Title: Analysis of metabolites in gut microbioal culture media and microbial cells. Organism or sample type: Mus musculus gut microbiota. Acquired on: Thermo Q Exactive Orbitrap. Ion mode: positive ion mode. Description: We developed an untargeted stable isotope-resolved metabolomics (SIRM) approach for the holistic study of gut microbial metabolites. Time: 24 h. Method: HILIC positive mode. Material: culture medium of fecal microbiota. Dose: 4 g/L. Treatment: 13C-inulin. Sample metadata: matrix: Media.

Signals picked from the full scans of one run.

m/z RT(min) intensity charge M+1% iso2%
284.1443 8.05 8.1e5 - - -
443.2424 8.08 6.4e6 - - -
180.1243 8.08 5.3e6 - - -
220.1013 8.08 5.2e6 - - -
253.0841 8.08 4.8e6 - - -
252.0807 8.08 4.3e6 - - -
231.0908 8.08 3.7e6 - - -
160.0426 8.08 3.6e6 - - -
179.0475 8.08 3.5e6 - - -
184.0603 8.08 3.2e6 - - -
189.0691 8.08 3.1e6 - - -
370.2028 8.08 3.0e6 2 25 -
169.0633 8.08 2.8e6 - - -
199.1102 8.08 2.6e6 - - -
396.1250 8.08 2.5e6 - - -
442.2392 8.08 2.5e6 - - -
232.0375 8.08 2.4e6 - - -
181.1277 8.08 2.3e6 - - -
279.1006 8.08 2.0e6 - - -
320.0905 8.08 1.8e6 - - -
131.1090 8.08 1.7e6 - - -
332.1922 8.08 1.5e6 - - -
375.1867 8.08 1.4e6 - - -
294.1102 8.08 1.3e6 - - -
515.2448 8.08 1.1e6 - - -
449.1535 8.08 1.0e6 - - -
75.0270 8.08 9.9e5 - - -
199.0825 8.08 9.9e5 - - -
294.9871 8.08 9.2e5 - - -
358.1803 8.08 7.9e5 - - -
182.1311 8.10 7.3e6 - - -
300.0669 8.10 6.9e6 - - -
344.1810 8.10 5.0e6 1 18 -
297.0569 8.10 4.9e6 1 32 -
224.0585 8.10 3.5e6 - - -
270.1654 8.10 3.2e6 - - -
114.0826 8.10 2.9e6 - - -
270.0461 8.10 2.7e6 - - -
70.0659 8.10 2.7e6 - - -
284.1346 8.10 2.6e6 - - -
